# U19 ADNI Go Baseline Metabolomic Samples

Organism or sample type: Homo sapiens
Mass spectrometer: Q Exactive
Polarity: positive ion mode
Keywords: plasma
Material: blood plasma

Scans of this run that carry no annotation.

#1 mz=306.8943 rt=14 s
[80.9483,62.9]
[82.9454,9.7]
[132.9871,4.0]
[134.0188,7.5]
[135.0027,3.7]
[173.0296,5.0]
[191.0401,100.0]
[191.0764,20.9]
[192.0436,4.6]

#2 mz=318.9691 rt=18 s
[62.9824,3.6]
[80.9483,79.5]
[82.9454,32.3]
[97.9352,3.1]
[127.0500,3.1]
[135.0028,42.2]
[138.9064,14.5]
[140.9033,5.7]
[145.9532,3.8]
[191.0401,23.5]
[203.0522,100.0]
[204.0558,6.7]
[221.9479,3.5]

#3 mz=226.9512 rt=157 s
[80.9484,4.3]
[84.9603,3.5]
[90.9771,100.0]
[114.0374,31.9]
[119.0528,3.1]
[158.9640,6.8]
[162.0073,3.6]
[163.9402,5.0]
[178.0352,11.0]

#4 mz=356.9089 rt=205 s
[80.9485,11.3]
[90.9770,100.0]
[220.9344,73.5]
[231.0957,8.3]
[288.9214,22.6]

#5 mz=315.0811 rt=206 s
[62.9825,6.5]
[64.9781,7.7]
[80.9485,5.4]
[85.9449,4.1]
[90.9772,7.5]
[93.8651,4.1]
[105.0339,4.5]
[149.0596,20.5]
[189.9916,4.6]
[239.0651,84.2]
[240.0687,11.5]
[257.0768,6.0]
[257.1148,12.7]
[283.0550,100.0]
[284.0587,11.6]
[310.2552,4.7]
[315.0817,15.7]

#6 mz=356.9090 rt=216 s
[51.0032,3.3]
[63.9655,3.9]
[80.9486,5.7]
[90.9770,100.0]
[96.9222,9.3]
[148.0374,4.6]
[177.0578,4.2]
[193.8789,4.4]
[220.0244,4.5]
[220.9342,64.3]
[249.9477,4.7]
[288.9213,26.8]

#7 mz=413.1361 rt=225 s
[57.9651,4.5]
[59.9039,4.1]
[64.9781,6.2]
[66.0769,3.7]
[80.9483,25.3]
[82.9454,10.5]
[90.9771,44.1]
[116.9143,6.0]
[142.9385,100.0]
[220.9345,20.1]
[288.9209,6.4]
[313.0808,5.8]

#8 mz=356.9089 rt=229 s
[63.0651,3.6]
[80.9484,7.7]
[90.9771,100.0]
[96.1130,3.7]
[96.9219,4.4]
[104.8982,4.0]
[132.9048,3.8]
[215.8946,4.5]
[220.9343,59.3]
[288.1536,11.9]
[288.9215,32.0]
[289.1581,5.0]

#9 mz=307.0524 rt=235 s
[50.9587,1.2]
[90.9771,5.7]
[101.0875,1.3]
[213.1049,1.6]
[263.0627,24.8]
[264.0661,4.1]
[277.7027,1.7]
[302.8491,1.4]
[307.0524,100.0]

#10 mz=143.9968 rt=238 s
[62.9297,5.9]
[72.0814,21.5]
[84.9602,41.3]
[85.0767,3.4]
[98.0968,4.0]
[100.1124,100.0]
[101.1158,3.1]
[102.9706,7.8]
[103.9558,10.6]
[114.1153,31.9]
[115.1189,3.2]
[120.0235,3.9]
[120.9811,3.1]
[121.9662,44.3]

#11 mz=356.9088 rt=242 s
[54.0196,3.0]
[74.9344,3.4]
[78.0123,3.5]
[80.9484,5.9]
[82.9454,6.2]
[90.9770,100.0]
[93.9199,3.4]
[96.9221,5.3]
[134.8257,4.0]
[193.8872,3.9]
[198.1793,3.2]
[220.9344,57.8]
[288.9212,26.1]
[317.2207,3.4]

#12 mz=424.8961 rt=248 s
[55.0369,4.0]
[58.8955,4.0]
[80.9483,17.8]
[90.9771,100.0]
[220.9343,63.8]
[248.1997,5.5]
[282.9308,5.3]
[288.9213,30.3]
[329.1541,4.9]
[416.4960,5.9]

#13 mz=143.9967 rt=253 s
[62.9297,8.5]
[72.0814,19.8]
[84.9602,36.3]
[98.0967,3.4]
[100.1124,100.0]
[101.1157,3.5]
[102.9705,8.0]
[103.9559,20.3]
[114.1153,26.0]
[120.9809,3.3]
[121.9662,66.6]

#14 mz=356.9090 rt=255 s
[64.9780,3.3]
[80.9484,6.4]
[82.9454,6.7]
[90.9771,100.0]
[110.9441,3.3]
[220.9342,56.8]
[288.9216,24.8]

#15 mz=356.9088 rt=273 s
[80.9484,9.5]
[82.9453,6.5]
[90.9771,100.0]
[105.8890,3.2]
[164.9201,3.9]
[168.9540,3.5]
[179.8333,3.3]
[220.9342,47.2]
[259.7367,3.3]
[267.9327,3.3]
[288.9221,20.5]

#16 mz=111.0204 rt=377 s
[69.0453,3.0]
[70.0657,5.3]
[72.9377,4.1]
[77.9993,7.2]
[87.0045,100.0]
[88.0047,43.0]
[89.0024,15.0]
[90.9482,3.3]
[96.0097,13.5]
[97.0099,28.2]
[98.0077,18.6]

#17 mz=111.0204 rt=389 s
[69.0453,3.8]
[70.0658,9.2]
[72.9377,3.7]
[82.0082,3.2]
[83.0609,5.2]
[87.0045,100.0]
[88.0047,70.7]
[89.0023,27.0]
[96.0096,19.8]
[97.0099,54.5]
[98.0076,23.4]

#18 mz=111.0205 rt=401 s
[59.0611,3.4]
[69.0453,8.8]
[70.0293,4.6]
[70.0658,14.3]
[77.9994,9.8]
[83.0609,8.0]
[87.0045,100.0]
[88.0047,73.4]
[89.0024,37.0]
[91.8860,3.0]
[95.0607,4.9]
[96.0097,11.7]
[97.0099,45.5]
[98.0075,20.5]
[106.0151,3.7]

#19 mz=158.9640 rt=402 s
[57.0706,3.6]
[72.0814,6.5]
[90.9771,100.0]
[102.0917,11.5]
[113.9638,4.8]
[131.9742,3.9]

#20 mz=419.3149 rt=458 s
[57.0706,47.0]
[71.0862,99.4]
[72.0895,5.0]
[85.1017,56.6]
[86.1050,4.2]
[149.0232,100.0]
[150.0266,9.5]
[167.0337,5.2]

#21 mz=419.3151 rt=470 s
[57.0706,31.4]
[71.0862,59.0]
[72.0895,3.0]
[85.1017,36.7]
[149.0232,100.0]
[150.0265,7.9]

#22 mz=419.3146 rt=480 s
[57.0706,32.4]
[71.0861,69.7]
[72.0895,4.0]
[85.1016,29.1]
[86.1051,3.7]
[149.0232,100.0]
[150.0264,7.2]

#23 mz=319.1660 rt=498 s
[64.9781,0.8]
[90.9771,6.6]
[182.8943,1.1]
[184.8888,21.1]
[213.1130,1.9]
[222.9207,0.9]
[250.9166,0.9]
[252.8763,2.8]
[278.1516,0.6]
[319.1661,100.0]

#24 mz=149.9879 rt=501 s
[67.9355,5.5]
[68.9827,4.7]
[78.9993,4.3]
[82.0143,9.4]
[86.9931,9.7]
[87.0045,21.3]
[88.0046,29.9]
[97.0099,17.5]
[100.0246,45.6]
[105.0035,19.5]
[110.0089,14.0]
[111.0204,11.4]
[113.9638,15.5]
[115.9642,10.9]
[118.0350,8.5]
[126.9720,8.7]
[128.0192,100.0]
[131.9741,5.3]
[133.9745,6.3]
[138.9800,3.7]
[140.9510,4.5]
[146.0296,8.3]

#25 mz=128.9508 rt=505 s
[77.9992,6.5]
[84.0813,3.4]
[86.0068,6.8]
[87.0045,100.0]
[88.9530,5.7]
[96.0097,12.6]
[111.9685,5.1]
[112.9670,3.6]
[113.9638,60.6]
